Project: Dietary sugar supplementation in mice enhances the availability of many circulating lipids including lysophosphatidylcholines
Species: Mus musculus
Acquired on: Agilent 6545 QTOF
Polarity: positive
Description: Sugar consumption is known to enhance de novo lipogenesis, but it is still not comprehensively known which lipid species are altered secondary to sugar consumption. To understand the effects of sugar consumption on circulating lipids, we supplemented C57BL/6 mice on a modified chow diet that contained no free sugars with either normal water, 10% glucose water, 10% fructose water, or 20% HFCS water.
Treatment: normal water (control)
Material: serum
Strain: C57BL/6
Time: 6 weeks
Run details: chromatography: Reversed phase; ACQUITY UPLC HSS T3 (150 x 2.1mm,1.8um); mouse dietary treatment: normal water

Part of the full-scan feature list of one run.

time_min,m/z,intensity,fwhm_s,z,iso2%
0.66,214.9,4.5e2,3,-,-
0.66,487.4,3.2e2,7,-,-
0.67,528.9,8.9e2,40,-,-
0.67,1254.7,3.3e2,9,-,-
0.69,412.9,2.8e2,9,-,-
0.69,716.4,3.7e2,4,-,-
0.80,1254.7,3.2e2,4,-,-
0.83,848.5,3.4e2,10,-,-
0.86,440.9,3.7e2,15,-,-
0.87,242.9,4.5e2,21,-,-
0.87,880.8,3.0e2,6,-,-
0.88,515.4,6.7e2,29,-,-
0.88,487.4,2.6e2,5,-,-
0.92,616.8,4.5e2,37,-,-
0.96,412.9,3.5e2,10,-,-
0.98,440.9,4.2e2,17,-,-
0.98,529.4,3.0e2,5,-,-
1.00,390.9,3.6e2,15,-,-
1.01,487.4,3.8e2,4,-,-
1.02,716.4,3.4e2,9,-,-
1.03,1452.7,3.3e2,26,-,-
1.08,566.8,3.2e2,4,-,-
1.11,588.8,3.8e2,19,-,-
1.11,804.5,3.5e2,18,-,-
1.13,412.9,3.8e2,7,-,-
1.14,880.8,3.3e2,5,-,-
1.18,487.4,3.4e2,8,-,-
1.18,214.9,3.2e2,3,-,-
1.19,848.5,3.2e2,4,-,-
1.21,390.9,2.8e2,6,-,-
1.26,293.1,6.1e2,5,-,-
1.26,362.8,5.0e2,3,-,-
1.27,1100.3,7.3e2,5,1,-
1.27,1347.2,5.0e2,4,-,-
1.27,441.3,3.2e2,2,-,-
1.28,768.5,1.3e3,2,1,-
1.28,243.2,9.2e2,4,-,-
1.28,1153.4,6.1e2,4,-,-
1.28,322.1,8.5e2,3,-,-
1.29,487.2,4.8e2,2,-,-
1.29,649.2,3.4e2,3,-,-
1.30,163.1,1.4e3,2,-,-
1.30,325.1,1.2e3,5,-,-
1.30,565.3,6.6e2,4,-,-
1.30,848.5,3.1e2,6,-,-
1.31,233.1,8.2e2,6,-,-
1.31,248.1,7.9e2,3,-,-
1.31,196.1,7.4e2,8,-,-
1.31,168.1,5.5e2,8,-,-
1.31,185.1,5.1e2,6,-,-
1.31,215.1,3.9e2,4,-,-
1.31,672.4,3.9e2,3,-,-
1.31,163.1,3.4e2,4,-,-
1.31,189.1,2.6e2,2,-,-
1.32,197.1,5.8e2,4,-,-
1.32,339.2,5.0e2,4,-,-
1.32,173.1,4.6e2,7,-,-
1.32,169.1,1.6e3,4,-,-
1.32,176.1,1.0e3,3,-,-
1.32,199.1,9.9e2,5,-,-
1.32,174.1,7.5e2,5,-,-
1.32,236.1,6.9e2,4,-,-
1.32,227.1,4.8e2,6,-,-
1.32,241.1,4.6e2,5,-,-
1.32,234.1,4.3e2,2,-,-
1.32,235.1,3.4e2,6,-,-
1.32,496.3,3.2e2,5,-,-
1.33,151.1,1.8e3,8,-,-
1.33,171.1,1.8e3,2,-,-
1.33,177.1,1.5e3,4,-,-
1.33,248.2,1.5e3,3,-,-
1.33,179.1,1.4e3,6,-,-
1.33,174.1,1.2e3,4,-,-
1.33,157.1,9.1e2,4,-,-
1.33,198.1,9.0e2,3,-,-
1.33,188.1,8.8e2,5,-,-
1.33,229.1,8.0e2,4,-,-
1.33,175.1,5.9e2,5,-,-
1.33,228.1,5.3e2,4,-,-
1.33,219.1,5.1e2,5,-,-
1.33,212.1,4.9e2,4,-,-
1.33,178.1,4.7e2,10,-,-
1.33,156.1,4.5e2,3,-,-
1.33,540.3,3.7e2,3,-,-
1.33,606.4,3.6e2,3,-,-
1.33,562.3,3.6e2,2,-,-
1.33,209.1,3.5e2,6,-,-
1.33,268.2,3.4e2,5,-,-
1.34,169.1,1.8e3,2,-,-
1.34,165.1,1.6e3,5,-,-
1.34,229.2,1.2e3,4,-,-
1.34,232.1,1.2e3,3,-,-
1.34,446.3,1.1e3,6,-,-
1.34,302.2,9.5e2,6,-,-
1.34,199.1,8.8e2,4,-,-
1.34,261.1,8.3e2,3,-,-
1.34,156.1,8.0e2,4,-,-
1.34,187.1,7.6e2,5,-,-
1.34,210.1,7.6e2,5,-,-
1.34,170.1,7.5e2,3,-,-
1.34,221.0,7.5e2,2,-,-
1.34,189.1,6.9e2,6,-,-
1.34,239.2,6.7e2,3,-,-
1.34,223.1,6.4e2,5,-,-
1.34,209.1,6.4e2,5,-,-
1.34,224.1,6.3e2,5,-,-
1.34,226.2,6.3e2,6,-,-
1.34,360.2,6.1e2,5,-,-
1.34,175.1,5.8e2,4,-,-
1.34,186.1,5.7e2,4,-,-
1.34,240.1,5.6e2,6,-,-
1.34,150.1,5.3e2,3,-,-
1.34,710.4,4.9e2,4,-,-
1.34,237.1,4.9e2,18,-,-
1.34,250.2,4.9e2,3,-,-
1.34,201.1,4.3e2,5,-,-
1.34,244.1,4.0e2,4,-,-
1.34,533.3,3.9e2,3,-,-
1.34,252.2,3.8e2,10,-,-
1.34,309.2,3.7e2,5,-,-
1.34,264.2,3.7e2,4,-,-
1.34,223.1,3.6e2,5,-,-
1.34,290.2,3.5e2,3,-,-
1.34,266.2,3.3e2,4,-,-
1.35,481.3,1.5e3,2,-,-
1.35,183.1,1.5e3,3,-,-
1.35,276.1,1.4e3,3,-,-
1.35,525.3,1.2e3,2,-,-
1.35,153.1,1.2e3,5,-,-
1.35,578.3,9.6e2,5,-,-
1.35,666.4,9.4e2,4,-,-
1.35,208.1,9.4e2,2,-,-
1.35,213.1,8.8e2,5,-,-
1.35,599.4,8.3e2,3,-,-
1.35,170.1,7.9e2,8,-,-
1.35,198.1,7.7e2,4,-,-
1.35,172.1,7.7e2,3,-,-
1.35,212.1,7.7e2,5,-,-
1.35,215.1,6.8e2,7,-,-
1.35,159.1,6.4e2,7,-,-
1.35,200.1,6.4e2,9,-,-
1.35,173.1,6.3e2,6,-,-
1.35,262.2,6.3e2,4,-,-
1.35,200.1,6.2e2,7,-,-
1.35,584.4,6.1e2,6,1,-
1.35,220.1,6.0e2,4,-,-
1.35,178.1,5.9e2,8,-,-
1.35,216.2,5.7e2,6,-,-
1.35,200.1,5.6e2,4,-,-
1.35,238.2,5.6e2,9,-,-
1.35,193.1,5.4e2,8,-,-
1.35,383.1,5.2e2,4,-,-
1.35,242.2,4.8e2,4,-,-
1.35,251.1,4.7e2,11,-,-
1.35,187.1,4.5e2,6,-,-
1.35,234.2,4.5e2,7,-,-
1.35,784.5,4.4e2,4,-,-
1.35,222.1,4.4e2,10,-,-
1.35,225.1,4.2e2,5,-,-
1.35,243.1,3.6e2,5,-,-
1.35,460.3,3.2e2,2,-,-
1.35,296.2,3.0e2,2,-,-
1.35,246.1,2.9e2,3,-,-
1.36,235.2,1.5e3,2,-,-
1.36,164.1,1.5e3,4,-,-
1.36,191.1,1.4e3,4,-,-
1.36,490.3,1.0e3,7,-,-
1.36,622.4,9.2e2,4,1,-
1.36,433.3,9.0e2,2,-,-
1.36,241.2,8.7e2,4,-,-
1.36,216.1,8.7e2,4,-,-
1.36,193.1,8.3e2,6,-,-
1.36,740.5,8.2e2,6,-,-
1.36,156.1,8.1e2,5,-,-
1.36,197.1,7.9e2,5,-,-
1.36,199.2,7.3e2,4,-,-
1.36,221.1,6.5e2,9,-,-
1.36,201.2,6.2e2,4,-,-
1.36,207.1,6.1e2,11,-,-
1.36,594.4,5.6e2,6,-,-
1.36,249.2,5.6e2,3,-,-
1.36,171.2,4.9e2,3,-,-
1.36,211.1,4.2e2,5,-,-
1.36,230.1,4.1e2,4,-,-
1.36,828.5,3.6e2,2,-,-
1.36,260.2,3.6e2,6,-,-
1.36,255.2,3.5e2,4,-,-
1.36,172.1,3.5e2,7,-,-
1.36,216.2,3.4e2,5,-,-
1.36,269.2,3.3e2,3,-,-
1.36,682.4,3.2e2,4,-,-
1.36,234.1,3.0e2,3,-,-
1.36,279.2,2.9e2,4,-,-
1.37,407.2,1.6e3,5,1,-
1.37,206.1,1.6e3,4,1,20
1.37,229.2,1.4e3,2,-,-
1.37,181.1,1.3e3,6,-,-
1.37,451.2,1.2e3,5,1,-
1.37,534.3,9.1e2,6,1,-
1.37,195.1,8.7e2,3,-,-
1.37,210.2,8.1e2,4,-,-
1.37,201.1,8.0e2,4,-,-
1.37,157.1,6.8e2,5,-,-
1.37,214.1,6.5e2,3,-,-
1.37,162.1,6.1e2,9,-,-
1.37,246.2,5.7e2,6,-,-
1.37,345.2,5.6e2,2,-,-
1.37,224.2,5.2e2,7,-,-
1.37,190.1,5.1e2,5,-,-
1.37,190.1,5.0e2,5,-,-
1.37,254.2,4.8e2,5,-,-
1.37,252.2,4.8e2,8,-,-
1.37,158.1,4.8e2,6,-,-
1.37,227.1,4.7e2,2,-,-
1.37,314.2,4.0e2,6,-,-
1.37,547.3,3.6e2,5,-,-
1.37,256.2,3.4e2,2,-,-
1.37,266.2,3.2e2,5,-,-
1.37,273.1,3.1e2,3,-,-
1.37,401.3,3.0e2,5,-,-
1.37,184.1,1.4e3,3,-,-
1.37,181.2,1.3e3,5,-,-
1.37,297.1,1.2e3,5,1,-
1.37,565.4,1.1e3,7,1,-
1.37,696.4,1.1e3,7,1,-
1.37,197.2,1.1e3,5,-,-
1.37,459.3,9.7e2,8,-,-
1.37,208.1,8.2e2,7,-,-
1.37,213.1,6.6e2,5,-,-
1.37,539.3,6.2e2,5,-,-
1.37,167.1,6.1e2,6,-,-
1.37,213.2,5.7e2,4,-,-
1.37,242.1,5.5e2,8,-,-
1.37,198.2,5.4e2,9,-,-
1.37,170.0,5.4e2,6,-,-
1.37,250.1,5.0e2,3,-,-
1.37,474.3,4.9e2,4,-,-
1.37,627.3,4.8e2,4,-,-
1.37,445.3,3.8e2,5,-,-
1.38,214.1,1.7e3,4,-,-
1.38,652.4,1.7e3,7,1,-
1.38,253.1,1.4e3,3,-,-
1.38,226.1,1.3e3,3,-,-
1.38,191.0,1.3e3,5,-,-
1.38,150.1,1.1e3,8,-,-
1.38,180.1,1.0e3,5,-,-
1.38,341.1,9.9e2,5,-,-
1.38,151.1,9.3e2,9,-,-
1.38,495.2,9.1e2,5,-,-
1.38,358.2,8.6e2,7,-,-
1.38,402.2,8.1e2,7,-,-
1.38,426.2,7.0e2,2,-,-
1.38,247.1,7.0e2,6,-,-
1.38,550.3,6.1e2,6,1,-
1.38,555.3,5.2e2,7,-,-
1.38,254.2,5.1e2,5,-,-
1.38,253.1,5.1e2,9,-,-
1.38,209.1,4.8e2,12,-,-
1.38,745.4,4.7e2,4,-,-
1.38,212.2,4.3e2,6,-,-
1.38,671.3,4.2e2,4,-,-
1.38,213.2,3.1e2,3,-,-
1.39,203.1,1.8e3,2,-,-
1.39,150.1,1.3e3,6,-,-
1.39,657.4,1.1e3,4,1,-
1.39,165.1,9.1e2,4,-,-
1.39,385.2,8.9e2,4,-,-
1.39,297.2,7.8e2,4,-,-
1.39,701.4,7.1e2,5,-,-
1.39,506.3,6.9e2,7,-,-
1.39,638.4,5.6e2,5,-,-
1.39,583.3,5.5e2,5,-,-
1.39,164.1,5.0e2,9,-,-
1.39,473.2,4.1e2,3,-,-
1.40,235.2,1.6e3,3,-,-
1.40,188.1,1.2e3,8,-,-
1.40,467.2,1.1e3,4,-,-
1.40,462.3,8.5e2,7,-,-
1.40,450.2,3.7e2,3,-,-
1.41,503.3,6.8e2,7,-,-
1.41,511.3,6.8e2,5,-,-
1.41,222.2,5.4e2,7,-,-
1.41,384.2,3.5e2,4,-,-
1.42,227.0,1.4e3,4,-,-
1.42,423.2,1.2e3,5,-,-
1.42,183.1,1.0e3,4,-,-
1.42,318.2,9.0e2,6,-,-
1.42,165.1,8.3e2,3,-,-
1.42,182.2,4.8e2,5,-,-
1.42,249.1,4.7e2,7,-,-
1.42,179.1,4.0e2,9,-,-
1.42,425.2,4.0e2,4,-,-
1.42,196.2,3.8e2,6,-,-
1.42,406.2,3.4e2,3,-,-
1.42,176.1,9.1e2,5,-,-
1.42,362.2,6.3e2,6,-,-
1.42,225.2,5.8e2,7,-,-
1.42,768.5,5.0e2,3,-,-
1.43,379.2,1.5e3,5,-,-
1.43,384.8,1.4e3,3,-,-
1.43,477.3,1.3e3,8,-,-
1.43,190.1,9.1e2,5,-,-
1.43,271.0,8.7e2,4,-,-
1.43,374.2,7.7e2,7,-,-
1.43,211.1,7.4e2,4,-,-
1.43,220.1,6.4e2,4,-,-
1.43,296.2,3.6e2,2,-,-
1.43,256.2,3.2e2,9,-,-
1.43,578.4,2.8e2,3,-,-
1.44,409.2,1.7e3,4,-,-
1.44,415.3,1.6e3,8,1,-
1.44,418.3,8.2e2,8,-,-
1.44,155.1,7.6e2,4,-,-
1.44,385.3,7.4e2,4,-,-
1.44,156.1,7.4e2,3,-,-
1.44,541.3,5.0e2,4,-,-
1.44,534.3,4.3e2,6,-,-
1.44,526.4,3.4e2,5,-,-
1.45,155.1,1.5e3,3,-,-
1.45,247.1,1.3e3,4,-,-
1.45,453.2,1.2e3,4,-,-
1.45,216.1,1.2e3,3,-,-
1.45,497.2,7.0e2,4,-,-
1.45,236.2,7.0e2,9,-,-
1.45,490.3,5.6e2,4,-,-
1.45,164.1,5.4e2,5,-,-
1.45,221.1,4.6e2,8,-,-
1.45,186.2,4.6e2,15,-,-
1.45,176.1,3.9e2,3,-,-
1.45,474.3,3.6e2,5,-,-
1.46,190.1,1.6e3,2,-,-
1.46,240.2,1.3e3,2,-,-
1.46,245.1,1.1e3,4,-,-
1.46,446.3,8.1e2,4,-,-
1.46,303.1,7.2e2,4,-,-
1.46,172.1,6.8e2,4,-,-
1.46,333.2,6.4e2,4,-,-
1.46,363.2,5.5e2,3,-,-
1.46,386.2,5.0e2,7,-,-
1.47,319.2,1.0e3,4,-,-
1.47,289.1,9.4e2,4,-,-
1.47,402.3,8.8e2,5,-,-
1.47,233.1,7.8e2,4,-,-
1.47,233.2,5.2e2,6,-,-
1.47,230.2,4.7e2,11,-,-
1.47,347.2,4.5e2,5,-,-
1.47,267.1,4.4e2,14,-,-
1.47,342.2,4.2e2,9,-,-
1.47,358.2,1.1e3,6,-,-
1.47,275.1,9.7e2,4,-,-
1.47,341.2,6.1e2,11,-,-
1.47,314.2,5.0e2,6,-,-
1.48,231.1,8.8e2,5,-,-
1.48,253.2,6.2e2,6,-,-
1.48,333.2,3.4e2,4,-,-
1.49,242.9,9.2e2,16,-,-
1.49,225.2,5.3e2,3,-,-
1.50,245.1,6.4e2,6,-,-
1.50,462.8,6.3e2,7,-,-
1.50,264.9,6.0e2,9,-,-
1.50,467.3,3.9e2,2,-,-
1.51,289.2,6.7e2,5,-,-
1.51,203.1,4.1e2,3,-,-
1.52,330.2,4.5e2,2,-,-
1.52,280.9,3.7e2,5,-,-
1.52,340.2,9.1e2,4,-,-
1.52,302.2,3.4e2,7,-,-
1.53,236.2,9.3e2,5,-,-
1.53,193.1,7.0e2,4,-,-
1.53,245.1,6.0e2,3,-,-
1.53,384.2,5.3e2,5,-,-
1.53,638.8,4.9e2,16,-,-
1.53,202.2,4.8e2,7,-,-
1.53,434.8,4.7e2,3,-,-
1.53,428.3,4.0e2,7,-,-
1.53,227.1,3.8e2,3,-,-
1.53,504.3,3.6e2,10,-,-
1.53,325.2,3.5e2,4,-,-
1.53,460.3,2.9e2,3,-,-
1.54,188.2,1.2e3,5,-,-
1.54,300.7,7.1e2,4,-,-
1.54,250.2,4.9e2,10,-,-
1.54,250.2,4.5e2,5,-,-
1.54,267.2,4.1e2,12,-,-
1.54,312.2,4.0e2,5,-,-
1.54,660.8,3.9e2,4,-,-
1.54,347.2,3.9e2,4,-,-
1.54,311.2,3.8e2,5,-,-
1.54,191.1,3.8e2,4,-,-
1.54,567.4,3.5e2,2,-,-
1.54,414.3,3.3e2,6,-,-
1.54,458.3,3.3e2,5,-,-
1.55,351.2,1.4e3,4,-,-
1.55,1051.7,1.1e3,3,1,-
1.55,153.1,8.4e2,6,-,-
1.55,356.2,5.5e2,5,-,-
1.55,303.2,4.0e2,5,-,-
1.55,223.1,3.1e2,9,-,-
1.55,210.1,3.0e2,3,-,-
1.56,351.6,9.7e2,4,-,-
